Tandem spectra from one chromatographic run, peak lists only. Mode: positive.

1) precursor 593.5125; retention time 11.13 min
593.5126	999
451.3759	292
310.3107	128
309.3286	31
327.3370	27
91.9029	15
95.0857	12
516.4139	10
345.9885	9
97.1014	9

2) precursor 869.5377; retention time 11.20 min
533.2546	999
593.2756	860
869.5362	634
592.2667	339
459.2188	120
461.2346	93
596.3250	64
597.3340	58
81.0700	55
460.2283	50

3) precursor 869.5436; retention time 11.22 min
593.2755	999
533.2549	959
869.5419	623
592.2675	412
459.2184	101
596.3282	98
460.2245	67
597.3290	59
519.2440	48
109.1012	42

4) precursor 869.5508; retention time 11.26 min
533.2543	999
593.2761	929
869.5415	721
592.2675	422
597.3333	112
459.2193	110
596.3307	107
461.2326	59
460.2292	54
91.9052	45

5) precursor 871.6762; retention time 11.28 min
871.6697	999
321.1677	564
615.4227	193
593.2786	159
533.2578	82
534.2584	55
594.2796	55
595.2953	49
91.9025	47
535.2664	36

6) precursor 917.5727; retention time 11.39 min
503.2445	999
579.2589	799
639.2813	657
885.5499	633
565.2440	628
607.2553	481
917.5615	433
552.2726	374
521.2550	364
547.2324	361

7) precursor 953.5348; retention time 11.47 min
537.2263	999
921.5144	191
613.2394	148
645.2694	147
953.5339	115
571.2301	62
553.2258	54
629.2374	44
585.2477	39
927.0631	35

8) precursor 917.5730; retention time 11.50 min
579.2606	999
503.2444	992
639.2820	924
885.5536	804
565.2438	720
607.2548	682
521.2531	461
917.5643	422
465.2289	400
552.2758	338

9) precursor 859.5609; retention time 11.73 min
549.2495	999
859.5538	364
827.5466	363
581.2795	253
553.2798	156
476.2191	139
580.2686	109
521.2534	96
477.2664	75
564.1157	44

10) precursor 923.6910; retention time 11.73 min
923.6970	999
321.1673	670
641.4421	217
137.0594	84
95.0856	84
91.9052	78
869.4863	53
612.3079	51
156.8882	47
146.0700	43

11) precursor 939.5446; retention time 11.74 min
574.2419	999
661.2473	218
573.2366	213
542.2090	208
660.2419	162
469.1858	131
501.2170	125
601.2258	125
524.2028	121
629.2318	119

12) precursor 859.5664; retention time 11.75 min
549.2499	999
859.5664	373
581.2744	233
827.5464	230
553.2841	181
476.2218	139
477.2640	126
580.2692	98
521.2566	91
503.2413	59

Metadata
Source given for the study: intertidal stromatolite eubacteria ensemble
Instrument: Q Exactive
Preparation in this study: Stromatolite extracts and Combiflash C18 fractions analysed by LC-MS/MS on a Q Exactive.
Sample: setting: intertidal pool
Title: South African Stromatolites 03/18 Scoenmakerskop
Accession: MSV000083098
